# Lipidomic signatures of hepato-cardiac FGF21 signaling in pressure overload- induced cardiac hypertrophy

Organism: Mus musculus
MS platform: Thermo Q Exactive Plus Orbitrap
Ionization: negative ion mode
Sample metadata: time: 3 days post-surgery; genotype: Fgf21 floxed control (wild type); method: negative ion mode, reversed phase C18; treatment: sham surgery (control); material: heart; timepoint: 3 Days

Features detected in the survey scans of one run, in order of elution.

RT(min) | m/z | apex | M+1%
6.02 | 409.0310 | 6.8e4 | -
6.02 | 293.0060 | 6.5e4 | -
6.03 | 762.5292 | 8.9e4 | -
6.03 | 287.0126 | 8.6e4 | -
6.03 | 369.0361 | 8.2e4 | -
6.03 | 515.0515 | 7.7e4 | -
6.03 | 276.9916 | 7.4e4 | -
6.03 | 517.0312 | 7.1e4 | -
6.03 | 224.9979 | 6.9e4 | -
6.03 | 239.0143 | 6.7e4 | -
6.03 | 256.9855 | 6.3e4 | -
6.03 | 591.0477 | 6.2e4 | -
6.05 | 766.5396 | 2.6e5 | 49
6.05 | 154.9912 | 8.0e4 | -
6.05 | 611.0343 | 8.0e4 | -
6.05 | 284.9970 | 7.6e4 | -
6.05 | 527.0153 | 7.3e4 | -
6.05 | 397.0310 | 7.0e4 | -
6.05 | 244.9851 | 6.8e4 | -
6.05 | 545.0063 | 6.5e4 | -
6.05 | 625.0324 | 6.4e4 | -
6.06 | 974.4922 | 2.4e5 | -
6.06 | 941.5414 | 1.4e5 | 41
6.06 | 816.5340 | 1.2e5 | 60
6.06 | 413.0059 | 9.0e4 | -
6.06 | 320.9982 | 7.8e4 | -
6.06 | 505.0118 | 7.1e4 | -
6.06 | 467.0340 | 6.6e4 | -
6.07 | 750.4994 | 1.3e5 | -
6.07 | 229.0089 | 1.2e5 | -
6.07 | 197.0022 | 1.2e5 | -
6.07 | 265.0106 | 9.4e4 | -
6.07 | 379.0207 | 6.4e4 | -
6.08 | 894.5493 | 1.4e5 | 60
6.08 | 202.9929 | 1.3e5 | -
6.08 | 216.9923 | 8.1e4 | -
6.08 | 483.0089 | 8.0e4 | -
6.08 | 403.0217 | 7.9e4 | -
6.08 | 836.5245 | 7.8e4 | -
6.08 | 395.0156 | 7.6e4 | -
6.08 | 220.9837 | 7.0e4 | -
6.08 | 491.0340 | 6.8e4 | -
6.09 | 173.9250 | 9.2e4 | -
6.09 | 429.0370 | 8.5e4 | -
6.09 | 497.0246 | 8.0e4 | -
6.09 | 298.9963 | 7.4e4 | -
6.09 | 599.0350 | 6.5e4 | -
6.09 | 234.9832 | 6.4e4 | -
6.09 | 279.0065 | 6.4e4 | -
6.09 | 549.0377 | 6.2e4 | -
6.10 | 940.5383 | 1.9e5 | -
6.10 | 433.0119 | 9.8e4 | -
6.10 | 257.0051 | 8.3e4 | -
6.10 | 545.0429 | 6.5e4 | -
6.12 | 796.5146 | 1.4e5 | 57
6.12 | 186.9978 | 1.0e5 | -
6.12 | 230.9879 | 8.2e4 | -
6.12 | 720.4988 | 7.2e4 | -
6.12 | 808.5510 | 7.0e4 | -
6.12 | 581.0244 | 6.7e4 | -
6.12 | 367.0042 | 6.6e4 | -
6.12 | 513.0362 | 6.4e4 | -
6.12 | 359.0142 | 6.3e4 | -
6.12 | 174.9976 | 6.3e4 | -
6.13 | 773.5257 | 1.1e5 | -
6.13 | 206.9878 | 1.0e5 | -
6.13 | 375.0093 | 7.4e4 | -
6.13 | 335.0142 | 7.3e4 | -
6.13 | 307.0023 | 6.9e4 | -
6.13 | 260.9991 | 6.4e4 | -
6.13 | 403.0024 | 6.4e4 | -
6.14 | 885.5512 | 1.6e5 | 48
6.14 | 695.0542 | 6.5e4 | -
6.14 | 531.0272 | 6.4e4 | -
6.15 | 308.9982 | 1.0e5 | -
6.15 | 888.5776 | 9.0e4 | -
6.15 | 245.0041 | 8.5e4 | -
6.15 | 495.0092 | 7.4e4 | -
6.16 | 832.5509 | 1.8e5 | 66
6.16 | 808.5149 | 1.3e5 | 50
6.18 | 840.5676 | 7.7e4 | -
6.19 | 784.5511 | 9.2e4 | -
6.19 | 212.9971 | 7.9e4 | -
6.20 | 911.4384 | 2.6e5 | -
6.20 | 341.0043 | 1.3e5 | -
6.20 | 776.5251 | 1.2e5 | 54
6.21 | 169.0070 | 6.7e4 | -
6.21 | 962.4560 | 6.6e4 | -
6.22 | 222.8838 | 8.8e4 | -
6.22 | 569.0243 | 8.2e4 | -
6.22 | 615.0463 | 6.9e4 | -
6.22 | 271.0012 | 6.4e4 | -
6.23 | 491.3420 | 1.8e5 | -
6.23 | 897.5510 | 9.0e4 | -
6.23 | 212.9970 | 7.9e4 | -
6.23 | 207.0044 | 7.1e4 | -
6.24 | 961.4536 | 1.2e5 | -
6.24 | 641.0253 | 6.5e4 | 132
6.24 | 671.0358 | 6.4e4 | -
6.25 | 926.5932 | 1.6e5 | 50
